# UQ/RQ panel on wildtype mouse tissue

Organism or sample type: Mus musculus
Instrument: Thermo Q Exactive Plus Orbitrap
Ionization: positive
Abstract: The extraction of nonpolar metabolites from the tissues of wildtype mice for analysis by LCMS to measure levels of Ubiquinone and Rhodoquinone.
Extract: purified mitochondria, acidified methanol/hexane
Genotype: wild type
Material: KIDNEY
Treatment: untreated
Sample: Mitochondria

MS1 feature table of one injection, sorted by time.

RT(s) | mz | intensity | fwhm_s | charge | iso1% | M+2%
185 | 894.542 | 1.5e5 | 89 | 1 | 56 | 50
185 | 886.552 | 6.1e4 | 5 | - | - | -
185 | 869.543 | 5.1e4 | 24 | - | - | -
185 | 863.570 | 6.0e4 | 15 | - | - | -
186 | 877.547 | 6.5e4 | 8 | - | - | -
188 | 822.618 | 5.1e4 | 7 | - | - | -
189 | 941.487 | 4.9e4 | 53 | - | - | -
189 | 881.612 | 4.2e4 | 16 | - | - | -
189 | 890.533 | 1.4e5 | 8 | - | - | -
190 | 762.591 | 1.1e5 | 21 | - | - | -
190 | 742.557 | 5.5e4 | 4 | 1 | 61 | -
190 | 908.505 | 5.0e4 | 57 | - | - | -
190 | 827.551 | 4.1e4 | 25 | 2 | 67 | -
193 | 807.324 | 6.3e4 | 13 | - | - | -
194 | 866.555 | 7.0e4 | 50 | - | - | -
197 | 882.475 | 5.2e4 | 6 | - | - | -
197 | 821.631 | 4.2e4 | 8 | - | - | -
198 | 890.545 | 1.2e5 | 14 | - | - | -
199 | 822.595 | 4.1e4 | 5 | - | - | -
199 | 903.582 | 5.0e4 | 27 | - | - | -
200 | 864.564 | 4.2e4 | 26 | - | - | -
200 | 924.539 | 3.9e4 | 43 | - | - | -
200 | 867.544 | 5.4e4 | 58 | - | - | -
200 | 926.545 | 5.1e4 | 45 | - | - | -
202 | 822.580 | 4.3e4 | 7 | - | - | -
203 | 891.519 | 6.9e4 | 33 | - | - | -
205 | 896.557 | 7.2e4 | 34 | - | - | -
205 | 882.502 | 5.3e4 | 13 | - | - | -
206 | 913.579 | 5.1e4 | 5 | - | - | -
207 | 890.535 | 1.2e5 | 13 | - | - | -
207 | 786.618 | 8.3e4 | 29 | - | - | -
207 | 807.324 | 6.5e4 | 4 | - | - | -
208 | 882.478 | 6.8e4 | 10 | - | - | -
208 | 863.561 | 5.2e4 | 5 | - | - | -
208 | 867.537 | 5.2e4 | 7 | - | - | -
211 | 763.613 | 4.5e4 | 16 | - | - | -
213 | 869.550 | 4.3e4 | 11 | - | - | -
214 | 807.324 | 5.5e4 | 7 | - | - | -
214 | 864.566 | 4.2e4 | 23 | - | - | -
214 | 841.573 | 4.0e4 | 4 | - | - | -
215 | 786.523 | 6.8e4 | 3 | - | - | -
215 | 850.508 | 5.8e4 | 4 | - | - | -
215 | 860.530 | 5.1e4 | 54 | - | - | -
217 | 786.630 | 7.1e4 | 8 | - | - | -
219 | 848.553 | 3.9e4 | 8 | - | - | -
219 | 833.247 | 4.4e4 | 35 | - | - | -
221 | 890.547 | 1.0e5 | 16 | - | - | -
222 | 870.553 | 6.1e4 | 36 | - | - | -
222 | 934.531 | 6.6e4 | 16 | - | - | -
222 | 850.525 | 6.2e4 | 22 | - | - | -
222 | 831.700 | 5.7e4 | 14 | - | - | -
223 | 883.522 | 1.1e5 | 142 | - | - | -
223 | 882.476 | 7.0e4 | 7 | - | - | -
226 | 786.510 | 1.2e5 | 15 | - | - | -
226 | 869.557 | 4.1e4 | 8 | - | - | -
228 | 896.534 | 5.7e4 | 8 | - | - | -
228 | 826.568 | 4.6e4 | 5 | - | - | -
228 | 901.558 | 9.8e4 | 143 | - | - | -
228 | 832.256 | 6.8e4 | 56 | - | - | -
228 | 903.587 | 5.1e4 | 23 | - | - | -
229 | 850.519 | 6.1e4 | 8 | - | - | -
229 | 858.532 | 9.7e4 | 52 | - | - | -
229 | 878.572 | 6.4e4 | 40 | - | - | -
229 | 787.520 | 6.1e4 | 17 | - | - | -
229 | 863.570 | 5.8e4 | 44 | - | - | -
230 | 859.532 | 1.0e5 | 143 | - | - | -
230 | 882.501 | 6.5e4 | 5 | - | - | -
230 | 866.539 | 5.4e4 | 3 | - | - | -
230 | 841.560 | 5.5e4 | 4 | - | - | -
230 | 869.544 | 4.1e4 | 8 | - | - | -
232 | 789.529 | 1.2e5 | 137 | - | - | -
232 | 892.524 | 4.9e4 | 3 | - | - | -
232 | 601.520 | 6.8e4 | 70 | 1 | 48 | -
232 | 913.556 | 5.0e4 | 5 | - | - | -
233 | 884.533 | 1.4e5 | 85 | - | - | -
233 | 870.546 | 5.6e4 | 3 | - | - | -
233 | 908.616 | 5.3e4 | 5 | - | - | -
233 | 890.580 | 1.1e5 | 7 | - | - | -
233 | 626.521 | 7.4e4 | 68 | - | - | -
233 | 886.541 | 7.1e4 | 70 | - | - | -
233 | 852.549 | 6.5e4 | 34 | - | - | -
233 | 600.511 | 5.9e4 | 60 | - | - | -
234 | 902.567 | 1.2e5 | 207 | 1 | 50 | -
234 | 805.687 | 7.0e4 | 7 | - | - | -
235 | 700.565 | 5.3e4 | 9 | - | - | -
235 | 678.475 | 4.5e4 | 8 | - | - | -
235 | 761.217 | 8.3e4 | 216 | - | - | -
236 | 839.554 | 1.5e5 | 69 | - | - | -
236 | 874.560 | 5.0e4 | 4 | - | - | -
236 | 841.577 | 9.8e4 | 11 | - | - | -
236 | 872.545 | 7.1e4 | 20 | - | - | -
236 | 801.553 | 6.3e4 | 9 | - | - | -
236 | 903.747 | 6.1e4 | 6 | - | - | -
236 | 721.561 | 4.9e4 | 4 | - | - | -
237 | 763.605 | 1.4e5 | 7 | - | - | -
237 | 782.271 | 1.3e5 | 15 | - | - | -
237 | 734.298 | 9.7e4 | 15 | - | - | -
237 | 743.568 | 8.1e4 | 9 | - | - | -
237 | 802.562 | 6.3e4 | 9 | - | - | -
237 | 922.720 | 1.1e5 | 12 | 1 | 61 | -
